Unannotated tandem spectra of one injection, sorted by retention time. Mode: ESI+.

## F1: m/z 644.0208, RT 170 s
mz,intensity
644.013,999
328.168,141
351.937,138
337.108,135
625.134,115
545.233,108
301.136,102
610.755,102
151.024,99
602.087,99
265.057,92
397.963,85
386.034,82
303.014,79
342.167,79
86.097,76
535.515,76
332.133,72
411.222,72
474.987,72
606.517,72
172.048,69

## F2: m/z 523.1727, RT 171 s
mz,intensity
523.169,999
177.052,602
267.171,372
145.030,210
248.128,165
257.005,128
117.031,106
110.069,87
346.121,85
259.066,77
129.115,67
503.962,67
461.488,65
228.951,63
398.982,63
443.214,63
251.155,61
521.201,61
137.063,59
403.002,59
465.942,59
478.114,59

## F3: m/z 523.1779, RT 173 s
mz,intensity
177.053,999
267.172,270
145.029,235
178.058,188
345.106,107
444.217,90
249.158,89
257.011,89
443.216,86
337.103,82
362.405,53
137.061,51
250.145,50
419.753,48
329.094,44
248.132,43
253.156,43
138.063,42
181.040,42
119.047,40
149.058,40
197.020,40

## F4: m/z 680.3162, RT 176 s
mz,intensity
365.136,999
337.103,505
366.137,282
338.107,66
367.141,49

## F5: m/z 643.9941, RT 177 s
mz,intensity
629.633,999
215.026,836
640.811,754
336.099,734
149.057,693
536.073,693
641.318,693
235.105,653
308.055,653
334.092,612
502.668,612
281.081,591
375.041,591
512.398,591
642.013,591
497.146,571
556.172,571
444.159,551
621.068,530
346.949,510
358.819,510
227.107,489

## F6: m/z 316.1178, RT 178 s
mz,intensity
149.059,999
150.062,110
105.033,108

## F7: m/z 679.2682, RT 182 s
mz,intensity
365.137,999
337.108,626
366.141,345
338.108,74
339.110,53
367.145,53

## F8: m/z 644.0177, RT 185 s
mz,intensity
644.015,999
149.058,266
86.095,162
602.014,145
287.089,124
267.006,118
304.070,114
369.076,114
516.004,107
545.658,107
150.064,104
345.034,100
456.076,100
528.273,100
351.197,93
416.937,93
472.858,93
151.121,90
554.666,90
622.042,90
623.337,90
634.016,90

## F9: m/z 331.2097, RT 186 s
mz,intensity
149.060,999
331.209,216
105.033,102
150.061,81

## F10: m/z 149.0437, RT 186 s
mz,intensity
105.032,999
106.036,136
106.975,107
121.075,94
126.037,91
88.954,74
130.086,71
132.102,68
99.000,52

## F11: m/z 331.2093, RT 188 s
mz,intensity
149.059,999
331.209,682
105.034,113
150.063,98
329.195,52

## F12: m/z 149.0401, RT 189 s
mz,intensity
105.034,999
106.038,126
132.005,112
117.025,86
77.016,69
95.049,69
78.997,66
99.006,63
122.021,52

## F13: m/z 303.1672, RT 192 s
mz,intensity
180.103,999
303.169,264
124.075,198
120.081,173
162.093,162
165.130,113
246.092,102
179.096,99
257.141,94
241.101,85
121.042,83
175.112,83
292.104,80
283.015,77
86.095,72
160.018,72
279.030,69
98.985,66
140.077,66
182.987,66
186.011,61
225.051,61

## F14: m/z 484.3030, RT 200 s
mz,intensity
484.303,999
156.083,184
337.104,165
391.251,147
182.122,141
454.253,132
243.906,107
466.050,104
312.128,98
188.993,95
215.024,95
230.106,92
314.015,92
427.195,92
121.075,89
140.062,89
188.161,89
208.075,89
307.370,89
404.401,89
132.081,86
275.182,86

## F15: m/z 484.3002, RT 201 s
mz,intensity
484.300,999
156.076,327
337.100,164
421.286,130
329.116,102
427.096,99
446.169,96
463.136,96
466.284,96
438.312,93
230.949,85
110.071,79
449.116,79
481.110,79
458.277,76
381.292,73
411.293,73
162.097,71
311.120,71
338.117,71
401.989,71
228.067,68

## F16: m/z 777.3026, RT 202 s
mz,intensity
463.188,999
464.181,153
465.190,115
622.016,103
463.028,93
221.075,81
530.991,81
332.941,77
433.009,77
475.704,77
701.514,77
120.081,74
222.073,74
392.036,74
533.062,74
687.107,74
233.079,69
496.983,69
514.996,69
619.128,69
752.946,69
537.248,65

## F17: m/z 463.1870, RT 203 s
mz,intensity
463.182,999
385.952,121
360.112,113
370.288,110
360.009,105
309.224,94
433.201,94
218.030,86
294.099,86
115.084,83
298.148,83
456.186,81
106.048,78
316.055,78
152.055,75
137.089,72
220.026,72
267.947,72
351.110,72
179.015,64
271.074,64
395.063,64

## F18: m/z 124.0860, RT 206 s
mz,intensity
124.085,999
112.046,135
80.046,96
88.026,96
108.959,53

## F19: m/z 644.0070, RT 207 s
mz,intensity
644.010,999
149.057,317
315.124,202
371.040,137
507.196,124
602.027,124
377.065,121
640.671,121
223.034,111
402.946,111
304.079,108
207.067,104
594.106,104
641.495,104
160.110,101
476.969,101
376.111,98
572.665,98
626.332,91
212.037,88
523.888,88
640.997,88

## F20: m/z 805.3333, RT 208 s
mz,intensity
463.186,999
464.185,376
465.189,167
644.005,167
213.119,82
614.398,82
273.067,78
424.961,67
185.034,63
542.520,63
666.482,63
771.119,61
499.137,59
511.117,59
352.103,56
361.131,56
163.040,54
203.099,54
364.833,54
537.412,54
726.945,54
117.036,52

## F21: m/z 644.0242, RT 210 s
mz,intensity
602.023,999
365.139,979
625.595,842
165.029,705
244.142,685
270.133,685
355.051,627
591.362,627
641.339,627
149.058,607
83.021,587
399.114,568
545.072,568
472.954,548
556.646,548
591.193,548
300.119,529
539.695,529
195.978,509
339.057,509
390.971,509
564.779,509

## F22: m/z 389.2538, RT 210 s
mz,intensity
389.250,999
372.176,119
191.107,112
223.052,107
343.217,97
373.283,84
252.064,76
338.149,74
155.069,71
213.011,71
340.169,71
272.878,69
119.044,66
233.027,66
312.103,66
86.095,64
358.004,64
149.058,61
157.024,61
147.044,58
157.132,58
369.949,58

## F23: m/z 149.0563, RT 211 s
mz,intensity
149.059,999
105.035,120
105.019,34
132.002,26
95.052,17
125.022,15

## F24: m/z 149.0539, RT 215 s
mz,intensity
105.034,999
132.004,57
105.011,53
131.929,42

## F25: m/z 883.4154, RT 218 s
mz,intensity
323.090,999
439.186,841
618.259,777
337.109,721
190.051,601
589.261,527
324.091,518
617.258,508
558.051,481
245.118,472
564.151,333
315.009,314
651.256,314
848.204,305
281.066,296
263.072,277
634.066,277
195.090,268
622.043,268
752.757,268
847.357,268
880.966,268

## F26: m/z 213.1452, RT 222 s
mz,intensity
213.146,999
194.144,132
191.037,115
169.035,108
95.086,98
149.059,84
195.135,84
207.048,84
105.049,78
143.992,78
117.988,67
188.072,64
162.008,61
167.139,61
107.084,54
166.006,54

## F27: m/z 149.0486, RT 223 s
mz,intensity
105.035,999
104.993,63
77.038,48
122.958,48
77.005,47
130.074,45

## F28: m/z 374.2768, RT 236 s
mz,intensity
355.262,999
356.267,325
213.166,153
374.278,149
357.267,99
119.084,95
227.175,87
337.246,83
245.152,74
171.119,57
147.115,48
241.196,47
254.209,45
273.185,45

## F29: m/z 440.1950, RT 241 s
mz,intensity
177.054,999
145.026,241
178.053,241
234.177,152
351.081,146
146.033,126
261.053,121
399.089,121
291.207,118
345.053,118
307.155,104
308.120,101
333.930,93
235.132,87
99.080,84
205.072,84
339.102,84
233.169,81
292.042,81
325.097,81
408.464,81
411.182,81

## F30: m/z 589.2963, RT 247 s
mz,intensity
343.165,999
344.166,184
589.295,126
587.291,107
464.223,96
211.124,95
467.257,77
465.231,74
466.234,62
447.232,44
545.195,42
337.100,41

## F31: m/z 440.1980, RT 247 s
mz,intensity
177.055,999
145.030,174
178.057,109
399.072,75
149.060,71
308.066,69
325.107,67
351.080,61
163.034,54
307.101,51
265.041,49
383.299,49
333.720,48
250.965,47
265.188,47
240.069,44
267.059,44
228.193,43
123.044,40

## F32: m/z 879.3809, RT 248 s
mz,intensity
879.372,999
177.055,582
351.086,398
439.188,317
703.323,281
145.027,239
422.149,175
440.200,116
704.329,116
621.269,113
199.024,110
314.142,110
282.027,103
291.144,103
508.170,103
365.293,100
508.148,100
461.162,97
296.091,94
353.092,94
563.006,94
809.018,94

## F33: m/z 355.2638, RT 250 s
mz,intensity
355.267,999
337.246,122
211.150,105
159.117,100
107.082,75
235.162,75
147.116,71
241.188,68
185.127,64
187.153,62
99.080,55
119.083,55
135.116,53
142.078,53
349.203,52
233.077,50
200.069,49
225.160,49
245.961,49
329.089,49
245.151,46
105.041,44

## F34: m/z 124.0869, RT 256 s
mz,intensity
124.086,999
123.088,204
124.038,136
123.043,59

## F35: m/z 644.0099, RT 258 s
mz,intensity
644.009,999
177.054,150
587.227,134
132.058,110
149.057,105
192.936,102
337.123,99
312.200,97
337.096,94
357.082,94
341.084,83
496.156,83
567.094,83
210.113,81
276.126,81
569.015,81
333.172,78
439.176,78
641.005,78
378.139,75
391.997,75
393.749,72

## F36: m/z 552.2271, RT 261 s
mz,intensity
529.217,999
413.242,365
431.247,296
530.218,250
493.197,176
177.058,171
414.240,158
511.207,158
395.217,143
531.212,140
337.106,125
357.282,107
407.974,107
494.207,107
449.262,102
122.108,95
209.066,95
418.296,95
517.283,92
253.080,87
265.179,84
361.043,84

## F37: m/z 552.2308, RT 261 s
mz,intensity
529.216,999
530.215,351
493.192,318
511.204,312
413.241,310
395.227,257
396.230,114
145.025,104
414.242,104
531.212,92
432.254,90
154.927,86
431.246,86
215.018,82
337.104,82
495.156,75
393.215,73
529.149,73
415.006,69
495.952,69
383.172,65
512.201,63

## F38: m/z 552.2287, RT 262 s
mz,intensity
529.216,999
511.201,442
493.198,346
413.234,291
395.231,222
530.210,179
531.212,167
337.116,120
431.258,100
494.211,94
547.238,87
201.167,85
337.165,85
502.701,83
512.209,83
496.229,81
297.134,79
397.246,75
338.114,73
256.169,69
414.247,67
396.233,63

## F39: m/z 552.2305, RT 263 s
mz,intensity
529.217,999
413.239,635
530.217,349
395.225,302
511.200,270
431.247,242
493.193,198
414.237,164
531.212,130
415.232,115
494.208,104
429.229,91
512.200,89
513.201,89
547.213,81
529.157,79
532.214,79
410.685,77
549.256,76
449.261,70
529.754,70
534.208,70

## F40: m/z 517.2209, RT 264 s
mz,intensity
142.938,999
517.221,792
215.985,109
130.071,98
130.050,88
160.946,88
482.128,88
85.033,85
399.964,82
417.341,82
205.095,77
492.153,77
451.066,74
97.071,72
371.204,72
483.799,72
515.350,72
161.065,69
280.119,69
425.138,69
514.787,69
427.050,66

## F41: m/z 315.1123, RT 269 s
mz,intensity
149.059,999
105.034,123
150.061,105

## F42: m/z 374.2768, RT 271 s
mz,intensity
355.263,999
356.266,290
239.181,109
245.152,99
374.278,96
254.204,73
159.116,69
199.148,64
213.163,61
227.178,60
145.101,60
337.251,59
185.132,51
273.184,44

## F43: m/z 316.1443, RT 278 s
mz,intensity
149.058,999
105.033,133
150.063,123

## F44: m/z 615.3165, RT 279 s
mz,intensity
615.309,999
313.154,950
511.206,268
383.333,254
401.341,219
190.949,214
384.337,179
490.232,176
613.306,162
529.216,157
325.150,141
512.202,135
266.931,130
493.204,130
393.975,127
202.085,106
243.943,103
247.919,103
203.079,97
365.333,97
413.238,97
315.152,95

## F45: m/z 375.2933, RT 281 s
mz,intensity
357.278,999
358.279,315
149.061,274
373.270,156
135.122,133
147.118,131
161.131,103
342.036,96
345.938,96
121.089,86
151.110,86
337.271,83
166.085,81
356.237,75
239.957,73
351.007,73
355.208,70
105.033,65
168.060,65
208.901,65
211.135,65
328.997,65

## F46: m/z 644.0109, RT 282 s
mz,intensity
644.012,999
358.999,111
144.078,97
335.053,94
538.014,94
283.070,91
290.991,91
361.023,91
546.457,91
641.328,91
626.164,88
425.670,83
309.182,80
353.206,80
606.300,80
222.046,77
558.181,77
563.073,77
602.273,77
642.318,77
351.168,74
399.166,74

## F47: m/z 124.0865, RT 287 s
mz,intensity
124.086,999
85.908,65

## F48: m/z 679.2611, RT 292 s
mz,intensity
365.136,999
337.103,430
366.138,131
338.101,63
504.151,43

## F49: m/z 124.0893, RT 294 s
mz,intensity
124.087,999
84.962,62
114.965,48

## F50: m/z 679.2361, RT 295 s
mz,intensity
365.137,999
337.104,789
366.139,135
365.090,86
338.103,67
367.153,63
479.079,43
539.534,42
258.891,41

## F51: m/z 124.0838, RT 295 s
mz,intensity
124.086,999
84.044,91
102.029,58

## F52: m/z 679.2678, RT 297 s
mz,intensity
365.136,999
337.107,440
366.138,227
338.107,106
147.043,55
455.069,53
398.228,49
436.911,46
302.987,43
158.985,41
202.903,41
337.051,41
345.899,41
367.221,41
503.137,41
380.106,40
429.109,40
566.947,40

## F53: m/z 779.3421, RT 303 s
mz,intensity
437.195,999
299.143,208
438.201,205
159.032,113
478.042,98
334.032,90
373.152,87
308.028,82
344.141,82
347.134,79
637.092,79
549.793,76
482.206,73
199.091,70
302.865,70
447.952,70
169.053,68
221.134,68
227.146,68
439.198,68
160.991,65
555.114,65

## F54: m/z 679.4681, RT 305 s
mz,intensity
365.138,999
337.105,387
679.460,185
366.141,111
367.145,76
338.108,53

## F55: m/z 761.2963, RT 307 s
mz,intensity
475.170,999
299.138,942
241.133,195
759.277,189
476.182,185
761.298,164
225.098,137
300.141,132
583.239,132
298.124,107
723.852,99
477.188,90
464.233,72
203.871,71
297.126,71
695.189,69
720.672,69
122.103,67
287.133,67
445.221,67
149.057,65
175.074,61

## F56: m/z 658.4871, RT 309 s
mz,intensity
117.090,999
175.132,578
233.177,391
291.217,309
176.139,150
412.155,129
466.332,122
338.102,116
407.294,116
493.285,112
99.080,109
526.417,102
226.123,99
402.922,99
431.257,99
201.131,95
441.663,95
554.386,95
87.047,92
481.012,92
598.238,92
174.888,88

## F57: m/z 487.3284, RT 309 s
mz,intensity
487.326,999
313.271,176
445.276,140
163.078,111
197.005,104
314.270,104
374.815,101
368.335,95
435.197,95
203.056,91
215.020,91
237.022,91
381.084,91
387.432,91
247.929,88
171.117,82
318.043,82
387.942,82
446.001,82
161.007,78
297.207,78
318.083,78

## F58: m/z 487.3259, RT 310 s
mz,intensity
487.322,999
411.198,136
313.277,121
358.287,116
448.254,116
162.111,111
438.173,94
448.219,94
447.226,89
449.221,89
91.052,81
157.079,79
231.213,76
148.062,74
170.110,74
179.067,74
335.125,72
337.103,72
233.100,69
379.177,69
287.941,64
438.260,64

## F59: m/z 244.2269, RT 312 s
mz,intensity
244.225,999
226.214,150
227.196,97
156.073,92
241.948,89
99.861,84
86.968,82
109.099,82
124.086,79
216.133,74
207.128,68
228.202,60
85.026,58
176.026,58
225.110,55
86.096,53
186.990,50
207.063,50
158.033,47

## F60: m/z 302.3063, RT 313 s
mz,intensity
302.303,999
85.031,158
106.085,89
300.322,89
284.213,82
202.101,79
241.160,79
244.945,79
241.010,76
282.049,76
113.053,69
123.082,66
243.113,59
285.301,59
265.064,56
288.898,53

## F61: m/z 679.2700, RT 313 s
mz,intensity
365.135,999
337.105,502
366.136,222
338.115,88
538.524,77
365.197,48
365.086,45
413.231,45

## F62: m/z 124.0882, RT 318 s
mz,intensity
124.087,999
76.086,65

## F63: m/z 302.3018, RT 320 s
mz,intensity
215.031,999
270.277,841
283.102,841
231.954,789
249.064,789
284.292,762
159.005,736
245.138,657
281.114,657
173.098,631
268.077,631
282.272,631
106.083,605
269.006,605
167.145,578
252.133,552
281.033,526
171.059,500
113.058,473
175.063,473
225.024,473
283.276,421

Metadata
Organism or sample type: Homo sapiens
Acquired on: impact
Study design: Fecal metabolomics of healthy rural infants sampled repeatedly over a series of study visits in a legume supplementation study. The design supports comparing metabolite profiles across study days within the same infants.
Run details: material: feces; method: C18 reverse phase, ESI positive, Maxis Impact HD; extract: ethanol-water (9:1); time: day 12; clinical group: healthy
Project: Malawi Legume Study
MassIVE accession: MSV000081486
